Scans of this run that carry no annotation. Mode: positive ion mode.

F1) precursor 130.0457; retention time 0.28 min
(130.0451,100%)
(128.0206,4%)
(127.1098,4%)
(121.0312,3%)
(112.0823,30%)
(112.0633,5%)
(112.0382,4%)
(110.9678,3%)
(102.0500,2%)
(88.0760,3%)
(84.0371,36%)
(83.0366,4%)

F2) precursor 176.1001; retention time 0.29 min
(176.0993,40%)
(173.0339,10%)
(164.0307,7%)
(161.0329,4%)
(160.0751,3%)
(159.0725,100%)
(159.0433,6%)
(158.0864,6%)
(155.0257,8%)
(149.9653,3%)
(146.9908,3%)
(146.0216,6%)
(142.0545,6%)
(142.0376,6%)
(141.0571,4%)
(140.0624,6%)
(134.0226,5%)
(133.0941,3%)
(130.9864,3%)
(130.0838,6%)
(128.9793,7%)
(128.0177,5%)
(116.0652,5%)
(115.0808,6%)
(114.0681,3%)
(113.0671,17%)
(111.0385,4%)
(90.0099,4%)

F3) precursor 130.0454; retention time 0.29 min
(130.0453,100%)
(128.0189,4%)
(118.9339,1%)
(113.0856,4%)
(112.9882,1%)
(112.0822,18%)
(112.0498,1%)
(111.0421,3%)
(102.0384,2%)
(101.0181,1%)
(86.0164,1%)
(85.0417,2%)
(84.0782,1%)
(84.0370,35%)

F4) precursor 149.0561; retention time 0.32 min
(149.0561,100%)
(146.0772,1%)
(145.0225,1%)
(137.0168,1%)
(133.0267,7%)
(132.0012,1%)
(131.0647,1%)
(131.0469,2%)
(130.9621,1%)
(130.0439,13%)
(128.0195,1%)
(121.0619,1%)
(112.0825,1%)
(105.9159,1%)
(105.0474,1%)
(105.0272,6%)
(104.0467,8%)
(102.0487,7%)
(91.0322,1%)
(89.0066,2%)
(87.0373,1%)
(84.0368,9%)

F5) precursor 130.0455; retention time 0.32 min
(130.0451,100%)
(127.0295,1%)
(113.0719,1%)
(112.0812,19%)
(112.0427,2%)
(97.0107,1%)
(91.0155,1%)
(87.9520,1%)
(86.0976,2%)
(86.0424,1%)
(85.0389,3%)
(84.9526,1%)
(84.0718,3%)
(84.0379,33%)
(83.9892,1%)

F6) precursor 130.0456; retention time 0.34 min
(130.0456,100%)
(128.0174,2%)
(127.0176,1%)
(113.0538,1%)
(112.0815,4%)
(102.0487,1%)
(101.0132,1%)
(86.0902,1%)
(85.0415,1%)
(85.0201,1%)
(84.0382,34%)

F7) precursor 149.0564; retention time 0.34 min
(149.0562,100%)
(133.0282,10%)
(131.0508,2%)
(130.9909,1%)
(130.0949,1%)
(130.0466,7%)
(130.0153,2%)
(110.0055,2%)
(105.0275,13%)
(104.0461,6%)
(103.0490,2%)
(102.0497,6%)
(85.0236,2%)
(84.0373,10%)

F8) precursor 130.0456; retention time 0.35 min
(130.0457,100%)
(128.0176,1%)
(127.0367,1%)
(118.9977,1%)
(112.0820,2%)
(110.0245,1%)
(102.0462,1%)
(101.0104,1%)
(100.0215,1%)
(91.0170,1%)
(86.0904,6%)
(85.0404,1%)
(85.0248,2%)
(84.0383,42%)

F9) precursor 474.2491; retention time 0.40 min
(441.1013,1%)
(424.1310,3%)
(372.9833,2%)
(359.0008,2%)
(346.0224,2%)
(327.0682,2%)
(325.9549,2%)
(324.1005,2%)
(318.0497,2%)
(300.0784,2%)
(289.0152,2%)
(262.1138,2%)
(261.1083,2%)
(248.9358,1%)
(245.1059,2%)
(215.9559,2%)
(214.0752,1%)
(211.0636,1%)
(202.1252,2%)
(197.0631,1%)
(182.0785,4%)
(164.0745,4%)
(163.0724,22%)
(157.0926,2%)
(135.0969,2%)
(133.1007,1%)
(132.0974,100%)
(86.0891,12%)

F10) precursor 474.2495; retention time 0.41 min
(455.0305,3%)
(413.1008,3%)
(366.1377,3%)
(355.9884,2%)
(343.0821,3%)
(337.1013,3%)
(325.0928,2%)
(314.0908,3%)
(292.1252,4%)
(278.1437,3%)
(278.0111,3%)
(268.0872,3%)
(245.0551,2%)
(229.0146,3%)
(224.0884,2%)
(210.0118,3%)
(209.0347,3%)
(198.1073,3%)
(182.0999,3%)
(175.0604,3%)
(163.0735,28%)
(152.0313,3%)
(133.0995,4%)
(132.0979,100%)
(120.0377,5%)
(118.0817,3%)
(113.0648,3%)
(86.0898,25%)

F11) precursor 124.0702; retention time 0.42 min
(124.0715,100%)
(79.0449,6%)

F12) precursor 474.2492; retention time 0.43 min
(414.1482,5%)
(407.2096,4%)
(367.9759,3%)
(359.0662,5%)
(359.0324,4%)
(347.0925,4%)
(337.0732,5%)
(322.1405,4%)
(322.0467,4%)
(297.1237,4%)
(274.1341,3%)
(273.0699,4%)
(272.9429,9%)
(270.9275,3%)
(266.0867,3%)
(254.0335,3%)
(200.0978,4%)
(182.0895,6%)
(179.0719,6%)
(164.0764,18%)
(163.0727,50%)
(133.1026,6%)
(133.0603,4%)
(132.0971,100%)
(104.0564,3%)
(87.0943,5%)
(86.0917,27%)
(86.0732,4%)

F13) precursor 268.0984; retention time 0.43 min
(251.0653,5%)
(235.1099,4%)
(234.0792,5%)
(225.0223,4%)
(223.1094,4%)
(217.0464,4%)
(201.0302,3%)
(182.0742,4%)
(174.9861,4%)
(165.0904,6%)
(158.9328,5%)
(139.0480,4%)
(138.0645,5%)
(137.0602,12%)
(137.0401,6%)
(136.0565,100%)
(132.0967,13%)
(129.0475,4%)
(127.0312,6%)
(105.0349,6%)
(97.0212,4%)
(87.0373,7%)

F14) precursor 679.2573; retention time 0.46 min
(561.0103,6%)
(547.0278,7%)
(534.8982,6%)
(531.0596,10%)
(505.1366,6%)
(485.1620,5%)
(475.0834,5%)
(451.0145,5%)
(398.9561,8%)
(391.0770,5%)
(385.0148,5%)
(378.0641,5%)
(371.0927,7%)
(367.1351,13%)
(366.1441,21%)
(365.1361,100%)
(341.1627,5%)
(338.1045,29%)
(337.1026,68%)
(305.0892,5%)
(286.8991,7%)
(273.0439,5%)
(185.0904,6%)
(175.1199,5%)
(173.0447,5%)
(157.0051,6%)
(142.0807,5%)
(132.0983,10%)

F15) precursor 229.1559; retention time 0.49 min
(229.1528,100%)
(221.0485,4%)
(215.0155,4%)
(212.9770,4%)
(211.1424,3%)
(205.0266,4%)
(200.0816,3%)
(197.0434,4%)
(195.0662,3%)
(192.0618,4%)
(191.0234,3%)
(188.0655,4%)
(186.0060,5%)
(184.0584,15%)
(181.0739,5%)
(178.0573,3%)
(172.0214,5%)
(171.0578,5%)
(170.0699,5%)
(168.0515,4%)
(154.9989,4%)
(149.0557,40%)
(143.0850,3%)
(142.0834,10%)
(141.0466,5%)
(137.1006,3%)
(118.0509,5%)
(105.0318,4%)

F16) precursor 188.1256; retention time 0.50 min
(188.1242,52%)
(181.9574,8%)
(174.0185,8%)
(171.0954,11%)
(171.0623,7%)
(170.0735,8%)
(170.0466,6%)
(168.0358,8%)
(165.0750,6%)
(163.9335,6%)
(158.1201,9%)
(154.0353,12%)
(153.0503,6%)
(148.0336,7%)
(144.0974,10%)
(143.1179,12%)
(143.0319,14%)
(142.1201,100%)
(141.0833,7%)
(125.1137,6%)
(111.0433,6%)
(110.0664,5%)
(109.0592,8%)
(107.0826,10%)
(99.0745,4%)
(95.0441,12%)
(86.0897,7%)
(84.9549,6%)

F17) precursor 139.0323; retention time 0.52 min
(139.0305,100%)
(122.0202,6%)
(121.0348,7%)
(111.0019,5%)
(109.0586,10%)

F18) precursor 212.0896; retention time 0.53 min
(199.9976,13%)
(195.0912,4%)
(193.9282,5%)
(191.0190,7%)
(183.1162,6%)
(182.0309,8%)
(170.0538,4%)
(168.0621,7%)
(167.9975,6%)
(166.9993,4%)
(166.0772,5%)
(165.0474,4%)
(155.0063,4%)
(153.0830,5%)
(153.0448,9%)
(151.0864,9%)
(151.0647,6%)
(151.0460,7%)
(150.0574,25%)
(149.0564,100%)
(126.0476,17%)
(106.0273,7%)
(105.0260,53%)
(99.0383,5%)
(89.0488,4%)
(88.0416,6%)
(87.0472,10%)
(87.0357,8%)

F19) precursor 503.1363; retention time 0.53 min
(503.1359,100%)
(501.1319,5%)
(478.0041,5%)
(443.2178,4%)
(402.9385,6%)
(388.9450,5%)
(388.1476,5%)
(388.0331,4%)
(385.0128,6%)
(342.0844,4%)
(341.0824,25%)
(340.0804,8%)
(331.0056,12%)
(325.0771,4%)
(313.0897,5%)
(288.0745,4%)
(287.0518,4%)
(283.0254,4%)
(277.1055,4%)
(273.0678,5%)
(271.0073,5%)
(257.1496,5%)
(198.0872,4%)
(186.0390,4%)
(178.0093,4%)
(174.0140,6%)
(139.0363,5%)
(129.0536,6%)

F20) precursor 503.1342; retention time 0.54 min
(503.1353,100%)
(408.1516,5%)
(407.0341,5%)
(406.6696,6%)
(377.0715,5%)
(374.0835,5%)
(350.0783,8%)
(344.9416,4%)
(342.0900,16%)
(341.0812,17%)
(337.1104,8%)
(325.0819,5%)
(317.0177,5%)
(316.1194,4%)
(308.9153,6%)
(305.1019,4%)
(303.9982,4%)
(302.0299,5%)
(296.0450,4%)
(288.8372,4%)
(271.0852,4%)
(251.0251,9%)
(241.1769,4%)
(219.0863,5%)
(217.0596,5%)
(173.0661,5%)
(164.0642,5%)
(155.0001,4%)

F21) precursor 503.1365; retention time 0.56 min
(503.1349,100%)
(470.1858,5%)
(407.9759,5%)
(401.0485,5%)
(388.0455,6%)
(385.0193,6%)
(348.9800,5%)
(345.0421,4%)
(341.0865,23%)
(338.1089,7%)
(325.0763,6%)
(314.0498,4%)
(293.2058,6%)
(257.0692,7%)
(257.0379,6%)
(245.0241,6%)
(239.0540,5%)
(227.0314,7%)
(197.0490,7%)
(192.1045,5%)
(189.0941,5%)
(189.0661,6%)
(185.0357,6%)
(177.0139,5%)
(163.0743,5%)
(156.0732,5%)
(137.0184,4%)
(132.9908,4%)

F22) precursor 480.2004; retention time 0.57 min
(460.1248,4%)
(439.2799,4%)
(382.0690,5%)
(379.0851,5%)
(376.0556,5%)
(361.0461,4%)
(338.1152,9%)
(338.0914,8%)
(337.1020,21%)
(335.0197,6%)
(325.0842,5%)
(301.0881,4%)
(297.0375,5%)
(287.0419,4%)
(243.1299,5%)
(239.0983,6%)
(231.0983,4%)
(212.9497,4%)
(193.0438,6%)
(170.0472,10%)
(169.0671,5%)
(167.0852,10%)
(166.0827,100%)
(163.0639,5%)
(157.0439,5%)
(149.0555,4%)
(149.0309,7%)
(120.0751,68%)

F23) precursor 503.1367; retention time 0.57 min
(503.1349,100%)
(469.2900,7%)
(451.4955,10%)
(431.1556,7%)
(417.1116,7%)
(387.0735,10%)
(385.2027,8%)
(374.8845,8%)
(368.0490,8%)
(355.0966,7%)
(342.1227,7%)
(341.0813,11%)
(333.0902,10%)
(325.0786,14%)
(291.1158,7%)
(261.0909,7%)
(259.0195,8%)
(257.0306,8%)
(245.0421,7%)
(234.9990,6%)
(211.0223,7%)
(206.0123,8%)
(181.0490,10%)
(177.0112,7%)
(164.9146,7%)
(159.1075,6%)
(132.9523,9%)
(130.0798,7%)

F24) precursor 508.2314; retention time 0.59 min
(489.2008,6%)
(483.2249,5%)
(475.0577,5%)
(449.1945,6%)
(443.2110,7%)
(429.0074,7%)
(393.0737,6%)
(366.1429,6%)
(365.1313,13%)
(353.0914,6%)
(339.1691,10%)
(338.1264,10%)
(337.1056,35%)
(325.1118,6%)
(318.9832,5%)
(309.0221,5%)
(291.8329,5%)
(277.0648,8%)
(268.1175,5%)
(250.8778,5%)
(224.1371,6%)
(167.0871,13%)
(166.0835,100%)
(166.0572,6%)
(150.0596,6%)
(142.9337,7%)
(121.0734,9%)
(120.0767,38%)

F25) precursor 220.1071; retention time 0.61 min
(213.9728,5%)
(209.0631,6%)
(201.0716,7%)
(177.1216,9%)
(176.1172,100%)
(175.1024,6%)
(173.1280,6%)
(172.9387,5%)
(163.0737,9%)
(162.9922,8%)
(162.1401,8%)
(154.9165,5%)
(141.0523,5%)
(134.9732,6%)
(132.0995,6%)
(132.0760,13%)
(123.0764,7%)
(120.9607,7%)
(114.9991,6%)
(105.0256,6%)
(95.0555,9%)
(86.0864,8%)
(83.0521,9%)
(82.0600,18%)

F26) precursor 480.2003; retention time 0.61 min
(477.1998,2%)
(448.4881,3%)
(408.9975,2%)
(399.9972,3%)
(381.9351,2%)
(358.9160,1%)
(349.9545,2%)
(337.1056,8%)
(334.9975,2%)
(331.0423,1%)
(288.9464,1%)
(283.0761,3%)
(282.0726,2%)
(268.1084,2%)
(267.1496,2%)
(256.0996,2%)
(253.0347,2%)
(209.1210,2%)
(167.0871,16%)
(167.0518,1%)
(166.0829,100%)
(158.0477,2%)
(149.0531,4%)
(131.0460,2%)
(122.0849,2%)
(121.8958,2%)
(120.0758,35%)
(103.0451,2%)

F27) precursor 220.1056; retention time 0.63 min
(204.0998,3%)
(201.0479,5%)
(198.9570,3%)
(178.1102,3%)
(177.1231,9%)
(177.0937,5%)
(176.1160,100%)
(176.0838,5%)
(175.9747,3%)
(173.1264,11%)
(172.9374,3%)
(166.0548,6%)
(160.9593,3%)
(159.0243,5%)
(157.0707,4%)
(151.0406,4%)
(143.0289,3%)
(142.0574,3%)
(141.0544,5%)
(136.9286,5%)
(133.0997,3%)
(132.1101,3%)
(132.0670,5%)
(120.0720,4%)
(109.0991,4%)
(95.0587,14%)
(94.0608,4%)
(86.0907,3%)

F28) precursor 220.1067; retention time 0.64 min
(220.1082,13%)
(201.9730,4%)
(201.1198,4%)
(201.0981,5%)
(196.0438,5%)
(195.9548,4%)
(194.0147,4%)
(193.0283,4%)
(186.9184,4%)
(184.0335,5%)
(177.9444,4%)
(177.1211,4%)
(176.1149,100%)
(174.0963,5%)
(173.1278,9%)
(173.1039,5%)
(154.0359,8%)
(148.0530,7%)
(132.0982,6%)
(119.0018,6%)
(115.0028,4%)
(106.0167,3%)
(97.0941,3%)
(96.0505,3%)
(95.0528,4%)
(94.0572,4%)
(82.0581,5%)

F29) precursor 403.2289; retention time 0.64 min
(403.2269,100%)
(401.2070,6%)
(362.2126,7%)
(359.0563,5%)
(357.0593,7%)
(354.8588,6%)
(350.0989,7%)
(338.9493,5%)
(330.9806,7%)
(307.0311,6%)
(300.9758,6%)
(299.1274,6%)
(290.0612,8%)
(287.1269,6%)
(281.0619,16%)
(253.9131,7%)
(243.1489,11%)
(225.9767,7%)
(221.0019,13%)
(211.0430,7%)
(201.1297,8%)
(197.0800,7%)
(187.0530,7%)
(175.0858,7%)
(166.0806,26%)
(163.0715,17%)
(127.0320,5%)
(118.9174,11%)

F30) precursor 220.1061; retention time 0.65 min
(213.9748,3%)
(212.9787,4%)
(200.1176,3%)
(198.0346,4%)
(198.0119,3%)
(187.1287,3%)
(185.0794,3%)
(178.9903,4%)
(177.9483,3%)
(177.1161,5%)
(176.1148,100%)
(175.0910,3%)
(174.1208,4%)
(173.1214,7%)
(142.9652,3%)
(141.0855,6%)
(141.0495,3%)
(133.0922,3%)
(132.0935,7%)
(132.0790,5%)
(130.9973,3%)
(122.0556,5%)
(105.0054,3%)
(95.0519,12%)
(94.0578,2%)
(82.0564,4%)
(81.0396,2%)

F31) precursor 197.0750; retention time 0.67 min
(197.0763,100%)
(190.9664,6%)
(179.1024,9%)
(178.0201,6%)
(173.0269,7%)
(172.9507,8%)
(168.9632,5%)
(161.0787,5%)
(156.9256,6%)
(154.9783,6%)
(154.9354,10%)
(142.9573,7%)
(138.0992,11%)
(130.0807,8%)
(128.9609,8%)
(121.0941,7%)
(121.0598,7%)
(109.0567,8%)

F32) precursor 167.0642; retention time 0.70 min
(167.0666,23%)
(150.0477,3%)
(149.0554,4%)
(145.0401,2%)
(143.9913,5%)
(133.1185,1%)
(131.0449,3%)
(125.9799,3%)
(125.0490,2%)
(121.8711,2%)
(121.0792,20%)
(120.9790,2%)
(120.0756,100%)
(120.0465,2%)
(109.0847,2%)
(108.0512,2%)
(107.0810,2%)
(105.0280,2%)
(103.0494,2%)
(97.0266,1%)
(84.9513,4%)

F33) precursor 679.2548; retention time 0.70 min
(630.2135,3%)
(605.9968,3%)
(581.9559,2%)
(526.5024,4%)
(523.1679,3%)
(519.0040,3%)
(504.5692,2%)
(473.1555,4%)
(368.8469,2%)
(366.1388,40%)
(365.1940,3%)
(365.1356,100%)
(365.0553,3%)
(362.1582,2%)
(347.0837,3%)
(340.2085,3%)
(338.1091,7%)
(337.1053,39%)
(337.0435,3%)
(331.0131,3%)
(322.0088,3%)
(301.0698,2%)
(262.8857,2%)
(246.0737,3%)
(243.0934,2%)
(241.0878,2%)
(197.0823,2%)
(163.0724,2%)

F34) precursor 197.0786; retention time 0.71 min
(197.0765,100%)
(191.0243,5%)
(190.9573,15%)
(180.1140,12%)
(174.9681,7%)
(167.0693,9%)
(165.0512,20%)
(156.9629,9%)
(155.0690,7%)
(154.9238,5%)
(154.1009,8%)
(152.9642,9%)
(151.0312,13%)
(150.0880,5%)
(136.9280,14%)
(136.1084,5%)
(109.0596,5%)
(106.0381,12%)
(83.0325,6%)

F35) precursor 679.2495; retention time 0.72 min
(584.8112,3%)
(522.1146,4%)
(518.9066,3%)
(499.0771,3%)
(499.0360,3%)
(480.0562,6%)
(473.9772,3%)
(451.9251,3%)
(449.9841,3%)
(437.0903,3%)
(421.8410,3%)
(388.4428,3%)
(385.0267,3%)
(367.1269,3%)
(367.0717,3%)
(367.0396,4%)
(366.1380,29%)
(365.1364,100%)
(362.1151,2%)
(360.9258,3%)
(339.1168,3%)
(338.1310,7%)
(338.1059,3%)
(337.8382,4%)
(337.1045,66%)
(259.1176,3%)
(242.1421,3%)
(165.0763,3%)

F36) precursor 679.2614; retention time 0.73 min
(622.0313,3%)
(592.0274,2%)
(580.1121,2%)
(575.4384,2%)
(570.9019,3%)
(510.8241,2%)
(502.9604,3%)
(458.0938,3%)
(445.1850,5%)
(424.0142,3%)
(399.0453,3%)
(395.8306,2%)
(367.1415,3%)
(366.1414,19%)
(365.2250,3%)
(365.1349,100%)
(349.9715,3%)
(341.2635,5%)
(338.1055,13%)
(337.1499,2%)
(337.1016,59%)
(308.9789,4%)
(295.0743,2%)
(284.0293,3%)
(277.1088,2%)
(251.0261,2%)
(173.0697,4%)
(115.0342,4%)

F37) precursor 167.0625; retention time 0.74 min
(167.0663,100%)
(163.0263,8%)
(149.1228,5%)
(149.0594,7%)
(145.0131,6%)
(143.9944,5%)
(141.0491,10%)
(131.0190,7%)
(128.0062,7%)
(124.0706,14%)
(121.0817,5%)
(84.9523,7%)
(84.9314,6%)

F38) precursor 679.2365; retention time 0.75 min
(622.0298,6%)
(606.9245,3%)
(564.9862,3%)
(538.9760,4%)
(535.9729,3%)
(523.0109,4%)
(514.1320,3%)
(467.0703,3%)
(467.0151,2%)
(458.9672,3%)
(415.0415,3%)
(389.1958,3%)
(387.0252,3%)
(377.9960,5%)
(371.1404,4%)
(366.2758,3%)
(366.1366,20%)
(365.1360,100%)
(365.0783,4%)
(355.8867,3%)
(339.1060,3%)
(338.1046,11%)
(337.1013,69%)
(317.9455,3%)
(301.0677,5%)
(164.0770,5%)
(163.0729,5%)
(149.0554,4%)

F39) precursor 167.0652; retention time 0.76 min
(167.0641,100%)
(161.9988,6%)
(151.0544,8%)
(143.9930,9%)
(139.0687,6%)
(139.0363,7%)
(130.1588,8%)
(125.9817,5%)
(120.0762,4%)
(106.0144,8%)
(105.0321,10%)
(93.0595,8%)
(84.9528,9%)

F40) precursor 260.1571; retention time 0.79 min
(260.1609,31%)
(245.0415,21%)
(244.1297,15%)
(243.1340,100%)
(242.1427,82%)
(214.9272,21%)
(211.1855,18%)
(209.0502,27%)
(200.9865,19%)
(198.9250,15%)
(197.1263,65%)
(197.0653,19%)
(172.0783,21%)
(165.0547,28%)
(157.1040,23%)
(142.9958,23%)
(136.9176,30%)
(132.0958,35%)
(131.0034,16%)
(126.9677,24%)
(125.0573,20%)
(121.0604,34%)
(119.0454,35%)

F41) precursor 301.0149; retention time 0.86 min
(301.0148,11%)
(299.1359,6%)
(281.0769,8%)
(269.1020,6%)
(261.0590,5%)
(259.1146,5%)
(259.0159,7%)
(245.9934,8%)
(230.1250,5%)
(226.8741,5%)
(224.0411,9%)
(223.0539,30%)
(222.9732,4%)
(222.0570,21%)
(221.0577,100%)
(204.0338,8%)
(199.1510,6%)
(196.0587,7%)
(186.0833,28%)
(185.0785,10%)
(169.0460,7%)
(167.0654,9%)
(162.0690,5%)
(157.9076,5%)
(154.9373,8%)
(149.0541,5%)
(116.0725,6%)
(111.0739,7%)

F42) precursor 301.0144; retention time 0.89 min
(301.0157,14%)
(299.1564,2%)
(299.0414,3%)
(284.1278,2%)
(283.1046,3%)
(280.0358,4%)
(257.2278,3%)
(241.2147,2%)
(224.0582,2%)
(223.0553,14%)
(222.0569,12%)
(221.0566,100%)
(219.7657,3%)
(217.0721,3%)
(215.0224,3%)
(210.0022,2%)
(205.0332,5%)
(204.0302,5%)
(201.9393,3%)
(201.1423,2%)
(196.9997,2%)
(186.0850,11%)
(185.0780,16%)
(181.0162,3%)
(176.9841,4%)
(151.0101,4%)
(121.0287,2%)
(99.0402,4%)

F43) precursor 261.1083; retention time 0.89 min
(248.9410,30%)
(245.1307,24%)
(244.1390,44%)
(243.1269,100%)
(223.0584,30%)
(219.0520,26%)
(216.1196,26%)
(215.9620,30%)
(213.9701,35%)
(205.0357,21%)
(202.0733,19%)
(201.0402,20%)
(200.1222,28%)
(198.1279,30%)
(197.1277,56%)
(155.0100,19%)
(147.0626,35%)
(142.9417,25%)
(141.0508,24%)
(139.0719,22%)
(135.0143,44%)
(133.1002,29%)
(132.0961,35%)
(84.0418,28%)

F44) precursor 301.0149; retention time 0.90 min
(301.0132,21%)
(282.0976,3%)
(281.0599,2%)
(278.9462,2%)
(263.0572,4%)
(256.0716,2%)
(235.0622,3%)
(229.0281,4%)
(223.0521,27%)
(222.0585,19%)
(221.1521,2%)
(221.0551,100%)
(220.0632,4%)
(219.7434,4%)
(215.0484,4%)
(206.0067,2%)
(204.0279,3%)
(204.0112,4%)
(187.0966,3%)
(186.0907,17%)
(185.0808,6%)
(170.0797,3%)
(159.0745,3%)
(157.0771,4%)
(139.0336,3%)
(116.0067,2%)
(89.0134,4%)
(86.0923,3%)

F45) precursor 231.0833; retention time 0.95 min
(231.0819,100%)
(215.0855,16%)
(213.0729,13%)
(209.0087,11%)
(207.9788,9%)
(207.0547,10%)
(194.9808,20%)
(188.1238,10%)
(187.1072,16%)
(176.9714,14%)
(168.0765,23%)
(144.9445,11%)
(135.0984,9%)

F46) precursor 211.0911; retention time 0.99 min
(203.1106,8%)
(195.1287,8%)
(193.1128,5%)
(187.0310,8%)
(180.1040,9%)
(172.0927,5%)
(161.9555,6%)
(153.0472,8%)
(150.0605,12%)
(149.0555,100%)
(148.0727,6%)
(130.0056,4%)
(105.0299,13%)
(84.0768,7%)

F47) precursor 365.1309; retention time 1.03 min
(365.1363,100%)
(349.1250,2%)
(347.3154,2%)
(347.1082,2%)
(346.1171,2%)
(313.8888,2%)
(304.9480,2%)
(292.8875,2%)
(283.0190,3%)
(268.9592,3%)
(258.0607,3%)
(243.1027,7%)
(233.0748,18%)
(227.0364,2%)
(226.8653,2%)
(223.0984,2%)
(221.0747,3%)
(219.0465,2%)
(191.0597,2%)
(183.0620,2%)

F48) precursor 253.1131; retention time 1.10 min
(253.1167,100%)
(243.0720,5%)
(242.0430,5%)
(237.2191,4%)
(235.1053,49%)
(233.0868,7%)
(218.0717,5%)
(216.1104,4%)
(215.0185,5%)
(208.0958,9%)
(207.1100,13%)
(206.1143,4%)
(188.0279,5%)
(179.1071,5%)
(179.0466,5%)
(167.0861,5%)
(166.0828,27%)
(166.0502,5%)
(160.7993,4%)
(151.1074,4%)
(137.0239,5%)
(131.0632,5%)
(120.9575,4%)
(120.0753,13%)
(118.0851,5%)
(105.0272,6%)
(95.0794,4%)
(85.0612,5%)

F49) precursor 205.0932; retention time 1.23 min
(205.0945,21%)
(202.1101,5%)
(189.0997,5%)
(189.0743,4%)
(188.1097,5%)
(188.0674,100%)
(188.0200,7%)
(186.0765,6%)
(186.0604,5%)
(183.0986,5%)
(181.0974,6%)
(170.0791,4%)
(169.0781,8%)
(160.0612,4%)
(146.0574,31%)
(144.0664,4%)
(142.0579,3%)
(140.0260,5%)
(119.0655,3%)
(118.0620,4%)
(115.0442,3%)
(114.0461,5%)
(105.0269,3%)
(89.0389,4%)
(86.0540,4%)

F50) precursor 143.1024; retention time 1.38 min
(143.1025,100%)
(126.0981,5%)
(125.0933,84%)
(120.0248,8%)
(107.0785,12%)
(107.0416,10%)
(97.0925,10%)
(85.0612,12%)
(83.0797,7%)

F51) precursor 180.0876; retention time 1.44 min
(180.0895,100%)
(176.0252,6%)
(173.0812,7%)
(171.0823,65%)
(166.0714,8%)
(165.8363,8%)
(162.0777,6%)
(160.1951,5%)
(159.9844,6%)
(157.9822,5%)
(144.0600,7%)
(139.1025,7%)
(130.9977,6%)
(126.0457,7%)
(98.9764,5%)
(97.0866,5%)
(84.0361,7%)

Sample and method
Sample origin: Homo sapiens
Instrument: maXis
Material: skin
Clinical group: healthy
Project: DrugMetabolism
